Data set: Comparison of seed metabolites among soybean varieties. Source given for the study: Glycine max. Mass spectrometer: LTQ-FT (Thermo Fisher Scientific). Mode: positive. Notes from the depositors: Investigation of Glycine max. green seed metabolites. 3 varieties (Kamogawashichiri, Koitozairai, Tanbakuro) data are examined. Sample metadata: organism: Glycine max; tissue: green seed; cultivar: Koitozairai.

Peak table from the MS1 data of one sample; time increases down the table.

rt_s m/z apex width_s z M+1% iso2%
1833 471.788 1.7e3 8 - - -
1833 189.015 1.4e3 36 - - -
1833 943.229 1.3e3 11 2 97 -
1833 471.796 1.3e3 11 - - -
1833 610.260 1.3e3 194 - - -
1833 314.492 1.2e3 15 - - -
1833 314.504 9.4e2 8 - - -
1835 471.728 4.0e3 13 2 57 -
1835 471.736 3.4e3 13 2 50 -
1835 471.743 3.0e3 11 - - -
1835 471.780 2.9e3 13 2 43 -
1835 471.773 2.6e3 13 2 56 -
1835 314.500 2.1e3 11 - - -
1835 314.488 1.4e3 8 - - -
1835 943.789 1.3e3 13 - - -
1835 1101.644 1.2e3 21 - - -
1837 559.353 1.1e3 102 - - -
1837 188.017 9.9e2 84 - - -
1837 471.702 9.4e2 13 - - -
1839 536.335 2.2e3 9 - - -
1839 810.394 1.8e3 28 2 69 -
1839 1494.498 1.5e3 42 - - -
1839 1118.600 1.4e3 54 - - -
1839 380.027 1.3e3 41 - - -
1841 378.015 2.5e3 10 - - -
1841 1118.551 1.0e3 26 - - -
1844 266.232 2.2e3 73 - - -
1844 376.019 2.1e3 42 - - -
1844 715.508 1.1e3 29 - - -
1846 540.612 3.4e3 45 3 93 -
1846 1131.561 3.0e3 8 - - -
1846 391.284 2.9e3 132 - - -
1846 810.889 1.5e3 37 - - -
1846 778.539 1.4e3 29 - - -
1846 1139.701 1.2e3 19 - - -
1846 810.486 8.7e2 24 3 127 -
1846 811.443 8.3e2 29 - - -
1849 611.288 9.6e2 34 - - -
1852 378.016 2.2e3 35 - - -
1852 381.036 2.0e3 45 - - -
1852 609.319 8.8e2 26 - - -
1852 1139.742 8.7e2 45 - - -
1852 1124.735 8.7e2 21 - - -
1854 485.287 4.6e3 35 - - -
1854 236.184 2.2e3 97 - - -
1854 810.873 2.2e3 204 - - -
1854 810.460 1.7e3 115 2 90 -
1854 709.481 1.7e3 48 - - -
1854 1125.685 1.5e3 40 - - -
1854 1146.757 1.4e3 43 - - -
1854 378.045 1.3e3 63 - - -
1857 502.314 1.7e3 29 - - -
1857 1123.555 1.4e3 32 - - -
1857 304.641 1.2e3 40 - - -
1860 1133.744 2.3e3 55 - - -
1860 1045.489 2.2e3 16 - - -
1860 1045.411 1.3e3 11 - - -
1860 405.197 9.7e2 14 - - -
1860 449.267 9.0e2 13 - - -
1860 625.291 8.7e2 27 - - -
1862 486.291 1.3e3 22 - - -
1862 467.278 1.2e3 19 - - -
1862 485.270 9.9e2 29 - - -
1862 811.464 7.9e2 19 - - -
1865 376.019 2.2e3 36 - - -
1865 1119.777 1.3e3 86 - - -
1865 1121.732 1.1e3 36 - - -
1865 608.775 8.9e2 11 - - -
1871 983.524 3.0e3 13 - - -
1871 198.185 1.5e3 16 - - -
1871 1119.645 1.0e3 24 - - -
1871 715.486 8.8e2 63 - - -
1873 1032.576 3.4e3 13 - - -
1873 811.376 1.0e3 66 - - -
1873 1118.856 9.8e2 48 1 109 -
1873 1119.602 7.9e2 19 - - -
1876 609.268 1.9e3 34 - - -
1876 378.050 1.3e3 39 - - -
1879 714.484 1.5e3 53 - - -
1879 235.187 1.3e3 61 - - -
1879 608.274 9.0e2 24 - - -
1879 625.249 7.6e2 16 - - -
1881 1132.741 2.4e3 18 - - -
1881 376.048 1.8e3 339 - - -
1881 470.358 1.5e3 43 - - -
1881 609.229 1.4e3 100 - - -
1881 1120.756 1.4e3 24 - - -
1881 610.311 7.6e2 55 - - -
1884 1085.555 4.4e3 16 1 59 -
1884 626.280 1.6e3 29 - - -
1884 715.575 8.9e2 43 - - -
1887 927.496 6.2e3 13 - - -
1887 716.523 2.2e3 55 - - -
1887 378.015 2.0e3 15 - - -
1887 714.587 1.1e3 45 - - -
1887 377.045 7.4e2 30 - - -
1889 529.302 2.9e3 10 - - -
1892 767.458 3.0e3 9 - - -
1892 617.406 2.3e3 9 - - -
1892 810.894 1.6e3 21 - - -
1892 1102.750 1.4e3 73 - - -
1894 930.542 4.8e3 14 - - -
1894 635.417 3.8e3 15 - - -
1894 456.745 3.8e3 9 - - -
1894 456.753 2.0e3 15 - - -
1894 810.852 1.2e3 57 - - -
1896 134.539 6.0e3 6 - - -
1896 913.604 2.5e3 18 - - -
1896 877.385 1.8e3 15 - - -
1898 270.079 5.4e3 11 - - -
1898 269.066 4.0e3 11 - - -
1898 269.068 4.0e3 18 - - -
1898 269.091 2.9e3 13 - - -
1898 269.064 2.3e3 23 - - -
1898 893.350 2.2e3 11 - - -
1898 1102.786 1.9e3 35 - - -
1898 714.533 1.5e3 57 - - -
1900 268.573 3.8e3 9 - - -
1900 134.540 3.4e3 9 - - -
1900 1494.507 2.8e3 15 - - -
1900 134.537 2.8e3 11 - - -
1900 1101.747 2.7e3 24 - - -
1900 266.232 2.4e3 41 - - -
1900 811.920 2.4e3 53 - - -
1900 134.537 2.0e3 15 - - -
1900 646.137 1.9e3 15 - - -
1900 877.302 1.8e3 17 - - -
1900 877.332 1.6e3 11 - - -
1900 646.082 1.6e3 20 - - -
1900 899.555 1.4e3 13 - - -
1903 1029.528 4.1e3 9 - - -
1903 644.119 3.2e3 17 1 50 87
1903 537.184 2.4e3 9 - - -
1903 644.083 1.3e3 15 - - -
1903 269.095 1.3e3 15 - - -
1905 134.540 5.6e3 15 - - -
1905 1124.710 2.1e3 13 - - -
1905 877.408 2.1e3 18 - - -
1905 810.394 1.6e3 113 - - -
1907 1123.597 1.6e3 30 - - -
1907 715.576 1.0e3 14 - - -
1909 811.443 1.2e3 32 - - -
1914 540.947 2.5e3 16 - - -
1914 376.019 2.3e3 27 - - -
1916 378.015 2.1e3 20 - - -
1916 1119.814 1.2e3 47 - - -
1916 376.054 9.3e2 40 - - -
1918 1087.685 2.3e3 20 - - -
1918 266.233 2.1e3 22 - - -
1918 542.718 1.8e3 11 - - -
1918 542.833 9.6e2 11 - - -
1918 1101.831 8.6e2 14 - - -
1921 1085.365 4.4e3 13 1 51 -
1921 542.740 2.4e3 15 2 81 -
1921 361.840 2.0e3 9 - - -
1921 1085.261 1.8e3 15 2 114 -
1921 361.833 1.5e3 9 - - -
1921 1086.724 1.5e3 18 1 67 -
1921 1085.188 1.4e3 13 - - -
1921 380.022 1.2e3 56 - - -
1921 1085.868 7.8e2 21 - - -
1923 376.029 3.8e3 535 - - -
1923 379.038 3.5e3 99 - - -
1923 542.731 3.3e3 13 2 58 -
1923 1085.300 3.0e3 13 1 44 -
1923 361.853 2.9e3 15 - - -
1923 1085.330 2.7e3 18 1 43 -
1923 542.788 2.3e3 13 2 75 -
1923 1118.772 2.3e3 56 - - -
1923 1085.222 2.1e3 18 2 96 -
1923 1085.794 1.7e3 8 2 78 -
1923 1086.759 1.5e3 18 - - -
1923 797.532 1.4e3 13 - - -
1923 543.251 1.2e3 11 - - -
1923 1119.555 1.0e3 11 - - -
1923 1123.509 9.7e2 14 - - -
1923 1085.034 9.7e2 11 - - -
1923 1085.157 9.2e2 18 - - -
1925 1120.729 4.0e3 48 - - -
1925 398.730 2.1e3 11 - - -
1925 398.724 2.1e3 8 - - -
1925 543.223 1.6e3 11 - - -
1925 361.861 1.5e3 11 - - -
1925 542.798 1.3e3 25 2 91 -
1925 1101.578 1.3e3 29 - - -
1925 1102.538 1.2e3 25 - - -
1925 1086.052 8.9e2 15 - - -
1925 542.841 7.2e2 9 - - -
1927 522.355 3.5e3 47 1 40 -
1927 1087.418 1.4e3 20 - - -
1927 715.522 1.4e3 100 - - -
1927 1104.707 1.2e3 32 - - -
1927 522.336 8.6e2 23 - - -
1929 1085.676 4.4e3 25 1 87 -
1929 1055.545 4.3e3 14 1 52 -
1929 1119.776 1.6e3 17 - - -
1929 810.943 1.3e3 42 - - -
1929 224.186 9.3e2 24 - - -
1931 741.420 1.9e3 9 - - -
1931 810.327 1.4e3 25 - - -
1931 610.259 1.1e3 19 - - -
1934 378.039 3.1e3 15 - - -
1934 1132.743 2.7e3 20 - - -
1934 810.963 1.3e3 17 - - -
1934 523.360 1.2e3 12 - - -
1934 810.349 1.1e3 17 - - -
1934 625.251 9.5e2 34 - - -
1934 1123.736 9.0e2 15 - - -
1934 188.018 8.4e2 13 - - -
1936 709.481 2.0e3 57 - - -
1936 236.185 1.9e3 22 - - -
1936 609.243 1.4e3 25 - - -
1936 626.280 1.2e3 39 - - -
1936 1146.756 1.1e3 16 - - -
1936 117.589 8.5e2 21 - - -
1939 714.519 3.0e3 41 - - -
1939 714.484 2.5e3 27 - - -
1939 716.524 2.4e3 20 - - -
1939 609.268 2.2e3 61 - - -
1939 1141.660 1.7e3 16 - - -
1939 625.291 9.2e2 19 - - -
1942 869.491 6.4e3 11 1 81 -
1942 1118.687 3.8e3 23 - - -
1942 469.354 2.6e3 20 - - -
1942 541.281 2.1e3 19 - - -
1942 551.352 2.0e3 38 - - -
1942 714.504 2.0e3 32 - - -
1942 304.641 1.2e3 38 - - -
1942 522.363 1.2e3 37 - - -
1942 380.042 1.1e3 41 - - -
1942 379.029 9.2e2 29 - - -
1944 1117.545 5.6e3 11 - - -
1944 943.529 4.2e3 11 - - -
1944 1118.644 3.2e3 47 - - -
1947 609.230 1.2e3 65 - - -
1947 188.017 1.1e3 30 - - -
1947 540.621 8.2e2 23 - - -
1950 889.496 3.7e3 17 1 68 -
1950 731.473 3.3e3 17 1 58 -
1950 1039.670 2.6e3 14 3 302 -
1950 1040.676 2.4e3 17 - - -
1950 1039.811 1.8e3 11 - - -
1950 893.466 1.8e3 14 - - -
1950 743.459 1.3e3 14 - - -
1950 1039.240 1.3e3 11 - - -
1950 235.186 9.5e2 34 - - -
1953 1040.446 6.6e3 14 - - -
1953 974.029 4.8e3 14 - - -
1953 900.498 4.7e3 14 2 159 -
1953 519.757 4.3e3 11 2 60 -
1953 966.520 3.8e3 14 - - -
1953 1039.877 3.4e3 14 2 73 -
1953 520.008 3.1e3 11 - - -
1953 1040.948 3.0e3 11 - - -
1953 567.405 3.0e3 17 - - -
1953 1040.642 2.6e3 11 3 117 -
1953 1039.844 2.6e3 11 3 107 -
1953 391.286 1.9e3 38 - - -
1953 743.421 1.9e3 14 - - -
1953 304.637 1.1e3 52 - - -
1956 761.472 1.9e3 14 - - -
1956 761.407 1.7e3 17 - - -
1958 907.481 2.8e3 17 1 56 -
1958 761.489 2.1e3 17 - - -
1958 1056.622 1.9e3 19 - - -
1958 907.451 1.5e3 17 - - -
1958 1102.585 8.5e2 40 - - -
1961 316.284 5.7e3 13 - - -
1961 378.051 8.6e2 51 - - -
1963 1071.454 5.4e3 24 - - -
1963 534.723 3.0e3 24 - - -
1963 1104.708 2.4e3 26 - - -
1963 1069.825 1.7e3 24 - - -
1965 1071.415 4.6e3 21 - - -
1965 1069.280 3.2e3 21 - - -
1965 534.703 1.5e3 21 - - -
1965 534.820 1.4e3 15 - - -
1965 356.515 1.2e3 21 - - -
1968 534.801 3.2e3 21 2 57 -
1968 1215.614 2.1e3 19 - - -
1968 1072.642 1.8e3 19 - - -
1968 1071.698 1.7e3 19 - - -
1968 356.500 1.4e3 11 - - -
1968 356.520 1.4e3 24 - - -
1968 535.739 1.3e3 15 - - -
1970 923.474 5.7e3 17 1 49 -
1970 923.557 5.6e3 15 1 62 -
1970 923.445 4.1e3 17 1 56 -
1970 534.711 1.8e3 24 2 41 -
1970 923.585 1.8e3 15 1 58 -
1970 356.505 1.7e3 26 3 66 -
1970 1069.864 1.1e3 26 1 103 -
1970 356.513 1.0e3 13 - - -
1972 1070.347 3.1e3 24 - - -
1972 461.737 2.1e3 13 - - -
1972 461.750 1.8e3 15 - - -
1972 461.744 1.7e3 13 - - -
1972 461.755 1.4e3 9 - - -
1972 356.497 1.3e3 21 - - -
1972 1070.828 1.3e3 13 - - -
1972 924.387 9.0e2 13 - - -
1974 1070.695 6.4e3 19 - - -
1974 1069.346 6.1e3 24 3 136 -
1974 1069.316 4.9e3 21 3 249 -
1974 534.735 4.2e3 21 2 54 -
1974 534.727 3.4e3 15 2 64 -
1974 228.196 3.3e3 20 - - -
1974 534.794 3.2e3 19 2 65 -
1974 534.753 2.8e3 19 2 61 -
1974 1069.243 2.7e3 21 - - -
1974 534.745 2.6e3 26 2 64 -
1974 356.509 1.9e3 21 3 58 -
1974 1069.179 1.7e3 29 - - -
1974 767.457 1.6e3 19 - - -
1974 356.490 9.4e2 13 - - -
1976 1069.791 2.4e3 24 1 73 -
1976 198.185 1.3e3 86 - - -
1976 1070.903 1.1e3 19 - - -
1976 534.822 1.1e3 8 - - -
1976 356.486 1.1e3 11 - - -
1978 379.038 3.5e3 21 - - -
1978 1101.618 2.7e3 82 1 67 -
1978 1070.318 2.3e3 21 3 306 -
1978 1101.535 1.8e3 218 1 65 -
1978 1119.644 1.6e3 42 - - -
1978 1071.349 1.3e3 24 - - -
1978 1071.312 1.1e3 19 - - -
1978 356.839 9.0e2 13 - - -
1980 540.612 2.9e3 40 - - -
1980 1085.475 1.9e3 9 - - -
1980 1072.456 1.9e3 21 - - -
1980 1072.419 1.5e3 24 - - -
1983 1085.520 2.3e3 10 - - -
1983 1494.503 1.9e3 15 - - -
1983 1119.779 1.7e3 45 - - -
1985 381.036 2.2e3 56 - - -
1985 316.284 2.2e3 21 - - -
1985 1118.811 2.0e3 43 1 88 -
1987 376.032 1.8e3 35 - - -
1987 304.640 1.6e3 83 - - -
1987 609.243 1.2e3 38 - - -
1990 911.476 3.0e3 10 - - -
1990 1118.770 2.6e3 18 - - -
1990 609.229 1.5e3 45 - - -
1990 378.011 9.9e2 23 - - -
1992 376.019 2.3e3 23 - - -
1992 811.377 1.2e3 34 - - -
1992 1119.603 1.0e3 26 - - -
1992 316.287 9.9e2 19 - - -
1995 469.354 2.6e3 18 - - -
1995 714.586 2.3e3 46 - - -
1995 810.461 1.4e3 27 - - -
1995 377.043 1.2e3 16 - - -
1998 1139.654 5.8e3 36 - - -
1998 1123.678 5.2e3 41 1 58 -
1998 716.524 3.8e3 39 1 31 -
1998 1132.742 2.3e3 36 1 78 -
1998 551.352 2.2e3 31 - - -
1998 609.269 1.8e3 16 - - -
1998 304.634 1.7e3 36 - - -
1998 304.638 1.0e3 41 - - -
2000 811.419 5.7e3 50 - - -
2000 810.874 1.9e3 48 - - -
2000 188.017 1.2e3 18 - - -
2000 1025.503 8.9e2 13 - - -
2000 716.543 8.5e2 21 - - -
2003 266.234 2.2e3 13 - - -
2003 1155.615 1.7e3 13 - - -
2003 376.054 1.1e3 59 - - -
2003 714.608 9.0e2 44 - - -
2006 1056.575 5.2e3 16 1 47 -
2006 1098.059 2.1e3 13 - - -
2006 1172.585 1.9e3 11 - - -
2008 1140.657 3.7e3 42 1 54 -
2008 714.505 3.4e3 44 1 58 -
2008 1118.688 2.9e3 39 - - -
2008 1125.687 1.8e3 18 - - -
2008 715.541 1.4e3 21 - - -
2008 1118.551 1.0e3 26 - - -
2008 1139.614 9.1e2 24 - - -
2008 714.468 7.2e2 24 - - -
2011 609.294 3.6e3 50 1 40 -
2011 609.256 3.3e3 46 1 35 -
2011 714.484 3.1e3 46 1 48 -
2011 378.016 2.5e3 69 - - -
2011 469.354 2.2e3 26 - - -
2011 810.963 1.2e3 18 - - -
2011 625.249 1.0e3 32 - - -
2011 810.328 9.8e2 35 - - -
2013 714.519 3.9e3 46 - - -
2013 714.572 2.9e3 37 - - -
2013 810.372 2.1e3 41 - - -
2013 609.267 2.0e3 41 - - -
2013 235.174 1.9e3 45 - - -
2013 810.943 1.7e3 40 - - -
2013 810.393 1.3e3 36 - - -
2013 559.353 1.2e3 32 - - -
2016 625.276 5.9e3 50 - - -
2016 1069.447 3.1e3 11 - - -
2016 1069.407 3.1e3 11 1 69 -
